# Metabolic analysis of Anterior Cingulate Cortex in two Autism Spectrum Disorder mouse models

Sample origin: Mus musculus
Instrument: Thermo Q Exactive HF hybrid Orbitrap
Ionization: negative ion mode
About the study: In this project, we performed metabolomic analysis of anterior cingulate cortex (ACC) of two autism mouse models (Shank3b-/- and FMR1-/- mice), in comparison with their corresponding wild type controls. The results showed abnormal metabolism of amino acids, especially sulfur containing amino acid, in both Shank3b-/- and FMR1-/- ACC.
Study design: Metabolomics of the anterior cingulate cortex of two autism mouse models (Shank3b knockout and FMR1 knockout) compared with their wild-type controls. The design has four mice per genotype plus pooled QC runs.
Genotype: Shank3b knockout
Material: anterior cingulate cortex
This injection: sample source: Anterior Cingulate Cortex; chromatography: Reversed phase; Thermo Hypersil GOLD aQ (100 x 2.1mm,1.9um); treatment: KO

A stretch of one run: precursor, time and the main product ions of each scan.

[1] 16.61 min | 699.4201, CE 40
mz	INTENSITY
302.298	999
395.175	918
281.250	659
455.141	516
639.393	299
255.237	277
129.909	267
253.797	231
107.026	215
184.821	195

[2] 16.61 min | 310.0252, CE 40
mz	INTENSITY
302.281	999
292.013	364
279.840	266
232.150	262
79.068	249

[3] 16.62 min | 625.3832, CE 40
mz	INTENSITY
381.160	999
363.150	328
625.384	193
365.128	94
210.958	64
381.102	30
381.219	21
212.936	21

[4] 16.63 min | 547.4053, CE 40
mz	INTENSITY
547.405	999
303.182	707
287.153	83
321.191	65
134.994	57
149.010	43
531.374	33
74.991	29
136.974	25
377.203	23
161.010	21
303.222	21
302.272	20
302.311	18
303.142	17

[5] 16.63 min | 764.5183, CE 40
mz	INTENSITY
303.233	999
227.202	895
255.234	691
690.512	501
281.251	490
78.960	387
764.519	231
59.014	215
274.882	147
140.012	105
754.497	81
151.090	78
203.769	74

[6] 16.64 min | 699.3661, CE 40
mz	INTENSITY
699.365	999
639.396	262
281.249	243
395.175	227
363.152	161
247.258	138
74.896	135
255.233	128
482.210	117
181.154	104
74.045	104

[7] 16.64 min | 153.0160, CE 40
mz	INTENSITY
133.010	999
153.016	220
149.127	38
78.959	36

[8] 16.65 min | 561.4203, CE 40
mz	INTENSITY
561.420	999
185.157	299
535.397	285
279.937	279
78.959	258
443.358	255
260.192	241

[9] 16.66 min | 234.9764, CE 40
mz	INTENSITY
59.014	999
207.952	39
148.940	37
234.977	27
190.987	25

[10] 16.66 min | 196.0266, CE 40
mz	INTENSITY
132.013	999
176.020	875
59.014	554
133.010	504
178.016	341
101.136	327

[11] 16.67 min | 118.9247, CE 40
mz	INTENSITY
118.925	999
101.924	36
99.926	20

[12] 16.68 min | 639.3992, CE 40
mz	INTENSITY
395.176	999
363.149	347
639.399	315
379.149	58
224.972	39

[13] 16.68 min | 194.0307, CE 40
mz	INTENSITY
130.018	999
131.015	580
53.252	550
163.956	532
81.485	522
178.677	511

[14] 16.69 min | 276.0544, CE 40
mz	INTENSITY
131.014	999
130.017	789
276.055	497
144.033	426
232.048	328
145.030	227
123.919	118
229.739	115
52.074	107

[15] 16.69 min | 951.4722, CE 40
mz	INTENSITY
78.959	999
951.461	802
345.423	471
884.422	468
200.932	384

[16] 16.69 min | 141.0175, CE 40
mz	INTENSITY
59.014	999
75.947	77
82.951	69
117.903	65

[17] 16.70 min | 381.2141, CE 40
mz	INTENSITY
59.014	999
92.943	105
297.299	103
265.319	100

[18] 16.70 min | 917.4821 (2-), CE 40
mz	INTENSITY
917.482	999
290.089	300
1544.873	163
1545.868	125
126.056	66
154.051	58
138.056	41
142.051	37
168.067	31
581.186	30
302.288	26
1253.781	22
150.057	22
170.047	21
888.640	19
291.094	19
1526.814	18
308.298	17

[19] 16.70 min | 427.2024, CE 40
mz	INTENSITY
182.979	999
168.963	557
427.201	393
302.286	249
252.719	210
154.032	193
54.037	187

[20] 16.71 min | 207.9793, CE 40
mz	INTENSITY
59.014	999
178.912	141
168.421	93
83.226	82
68.288	80
80.914	78

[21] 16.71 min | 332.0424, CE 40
mz	INTENSITY
332.042	999
314.031	813
288.037	629
302.291	616
169.197	429

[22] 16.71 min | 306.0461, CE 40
mz	INTENSITY
288.035	999
175.021	867
174.025	843
131.014	237
130.018	170
306.046	148
262.040	113
302.279	82
61.889	80

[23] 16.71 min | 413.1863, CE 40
mz	INTENSITY
168.963	999
154.948	203
413.188	141
302.293	116
316.348	76
80.968	64

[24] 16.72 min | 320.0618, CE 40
mz	INTENSITY
302.051	999
122.884	685
93.975	684
109.920	677

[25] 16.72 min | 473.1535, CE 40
mz	INTENSITY
473.155	999
270.925	210
228.930	171
245.738	154
114.874	120
56.984	118

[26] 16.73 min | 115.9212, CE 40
mz	INTENSITY
115.921	999
99.926	393
100.927	11

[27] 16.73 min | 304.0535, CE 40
mz	INTENSITY
173.027	999
286.042	948
302.284	936
174.024	896
287.040	337
172.031	317
130.018	289
129.020	276
173.874	228
211.094	209
63.015	193

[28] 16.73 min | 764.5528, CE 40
mz	INTENSITY
227.202	999
255.235	849
690.507	574
302.293	536
281.250	392
274.881	300
59.014	296
303.234	272
275.882	246
80.070	233
574.605	225
78.959	196
98.045	185

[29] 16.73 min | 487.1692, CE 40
mz	INTENSITY
487.167	999
302.297	853
427.990	231
167.013	226
75.921	215
50.929	195

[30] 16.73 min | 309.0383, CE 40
mz	INTENSITY
302.297	999
291.022	625
139.044	549
100.994	529
72.962	496

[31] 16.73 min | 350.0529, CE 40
mz	INTENSITY
302.310	999
218.032	787
336.295	523
74.979	470

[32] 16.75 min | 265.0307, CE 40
mz	INTENSITY
133.010	999
265.031	283
221.023	224
131.014	219
96.961	64
247.021	63
59.014	57
94.044	43
238.292	38
54.952	36

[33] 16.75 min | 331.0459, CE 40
mz	INTENSITY
331.045	999
313.036	719
187.147	397
175.225	391
287.038	375
94.066	373
67.884	354

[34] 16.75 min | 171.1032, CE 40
mz	INTENSITY
171.104	999
140.900	220

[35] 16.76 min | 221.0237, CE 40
mz	INTENSITY
221.024	999
89.003	98
87.007	33
177.016	31
101.000	12
201.021	12

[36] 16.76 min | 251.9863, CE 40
mz	INTENSITY
209.976	999
65.377	664
52.093	634
80.437	631
126.160	620
63.305	599
95.588	595
161.672	579
88.075	548

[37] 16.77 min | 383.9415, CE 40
mz	INTENSITY
59.014	999
235.974	456
83.899	183
71.017	176

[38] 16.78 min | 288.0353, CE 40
mz	INTENSITY
288.036	999
275.934	85
217.018	68
60.049	65
97.006	57

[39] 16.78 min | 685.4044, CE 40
mz	INTENSITY
381.161	999
625.379	489
284.926	239
441.128	221
209.956	199
52.077	191
149.140	188
83.926	183
66.913	178

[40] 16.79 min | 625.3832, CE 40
mz	INTENSITY
381.160	999
363.149	382
625.383	176
365.130	97
210.956	82
482.280	71
391.415	62
429.939	58
549.369	54
381.107	52
90.965	50

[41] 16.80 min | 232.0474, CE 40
mz	INTENSITY
232.047	999
59.014	77
87.007	75
143.925	46
101.006	35
86.010	35
80.971	29
142.924	28
129.909	27
74.042	27
184.832	25
60.041	24

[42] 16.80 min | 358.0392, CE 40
mz	INTENSITY
358.039	999
314.032	332
302.306	329
318.011	210
302.269	200
85.005	191

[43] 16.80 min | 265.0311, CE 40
mz	INTENSITY
133.009	999
131.014	240
221.024	237
265.033	214
247.020	64
59.014	31
121.160	27

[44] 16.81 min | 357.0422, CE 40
mz	INTENSITY
357.045	999
302.291	385
199.174	269
313.038	268

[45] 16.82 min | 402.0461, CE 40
mz	INTENSITY
384.035	999
191.893	505
358.041	477
402.048	388
134.121	342
111.934	313

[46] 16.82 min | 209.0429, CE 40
mz	INTENSITY
59.014	999
176.090	308
61.003	257

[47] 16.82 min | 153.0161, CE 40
mz	INTENSITY
133.010	999
153.016	161

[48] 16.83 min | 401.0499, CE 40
mz	INTENSITY
383.040	999
302.273	409
181.006	261
302.313	255
174.069	247
287.058	246

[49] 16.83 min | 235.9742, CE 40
mz	INTENSITY
59.014	999
191.985	78
235.974	47
208.951	24
60.017	22

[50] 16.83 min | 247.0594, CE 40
mz	INTENSITY
247.061	999
115.021	606
50.376	196
174.404	190
121.991	189

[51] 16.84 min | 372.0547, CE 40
mz	INTENSITY
372.056	999
328.049	431
59.014	423
70.919	332
224.272	280

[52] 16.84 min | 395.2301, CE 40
mz	INTENSITY
59.014	999
184.984	281
240.159	267
221.082	264

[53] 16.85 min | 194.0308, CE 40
mz	INTENSITY
130.018	999
131.015	529
176.020	447
59.014	437
158.929	324
126.151	303

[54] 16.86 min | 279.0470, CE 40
mz	INTENSITY
133.010	999
147.025	242
131.014	214
279.046	181
128.984	163
67.992	157
50.026	133

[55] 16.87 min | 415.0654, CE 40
mz	INTENSITY
415.065	999
302.287	708
101.146	698
172.388	677
64.540	635
339.172	615
94.791	550
87.801	540

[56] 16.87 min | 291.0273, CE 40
mz	INTENSITY
291.029	999
145.030	438
131.014	415
247.024	201
131.030	188
286.091	166
192.000	153
211.823	152
74.068	150
59.998	142
102.927	136

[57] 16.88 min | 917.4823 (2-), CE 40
mz	INTENSITY
917.485	999
290.088	199
401.100	96
1296.460	95
1580.727	93
1052.787	91
193.989	85
360.254	85
324.209	85
178.805	80
130.634	76

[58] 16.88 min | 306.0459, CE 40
mz	INTENSITY
288.035	999
174.025	931
175.021	743
131.014	270
306.046	240
130.018	188
244.029	146
262.039	135
289.033	59
218.032	51
287.998	25
245.025	24

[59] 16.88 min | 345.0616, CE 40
mz	INTENSITY
179.976	999
124.969	891
148.665	878
126.665	800
65.565	759

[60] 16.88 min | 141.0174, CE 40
mz	INTENSITY
59.014	999
100.088	37
134.180	32

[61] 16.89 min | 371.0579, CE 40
mz	INTENSITY
371.061	999
59.014	424
138.948	237
115.513	229
87.354	210
217.460	203

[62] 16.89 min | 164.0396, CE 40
mz	INTENSITY
144.033	999
63.456	191
57.510	190
145.029	180
124.265	171
119.277	170
91.860	163
141.665	158

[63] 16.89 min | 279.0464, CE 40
mz	INTENSITY
133.010	999
279.047	274
131.013	221
147.026	189
254.277	126
58.911	122
150.884	117

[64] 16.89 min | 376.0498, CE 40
mz	INTENSITY
358.038	999
65.085	664
70.831	659
181.753	559

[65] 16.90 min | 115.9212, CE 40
mz	INTENSITY
115.921	999
99.926	385
100.926	13

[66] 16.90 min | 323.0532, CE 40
mz	INTENSITY
302.305	999
177.016	749
176.564	708
52.575	689
302.270	680
53.489	658
86.192	658
110.772	645
180.398	609
52.433	590
62.631	579
77.216	569

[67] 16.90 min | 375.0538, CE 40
mz	INTENSITY
357.043	999
114.175	759
87.615	667
265.765	655
136.526	588
53.292	576
101.247	573
54.817	558
102.203	552
105.513	549

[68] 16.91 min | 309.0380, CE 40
mz	INTENSITY
177.016	999
291.030	809
133.010	271
66.906	244
289.032	243

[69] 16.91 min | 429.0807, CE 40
mz	INTENSITY
302.304	999
144.735	633
302.270	619
83.552	618
268.025	542
132.750	539

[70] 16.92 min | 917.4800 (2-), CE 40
mz	INTENSITY
917.488	999
1550.453	530
1529.067	474
1045.677	462
149.119	432
696.385	419

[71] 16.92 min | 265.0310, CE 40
mz	INTENSITY
133.010	999
265.031	283
131.014	276
221.023	245
247.020	77
245.025	36
132.013	28

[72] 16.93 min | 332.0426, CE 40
mz	INTENSITY
332.043	999
314.032	748
288.035	390
200.022	96
289.029	88
214.211	85

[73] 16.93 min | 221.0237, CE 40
mz	INTENSITY
221.024	999
89.003	116
87.007	27
177.017	25
203.013	22
160.938	14
107.013	12
178.949	10
177.966	9
193.935	7
188.928	7
143.936	7
176.969	7
88.006	6
133.009	6
219.029	5
215.763	5

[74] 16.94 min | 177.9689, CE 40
mz	INTENSITY
59.014	999
152.100	95
172.952	92
90.924	87
101.137	83
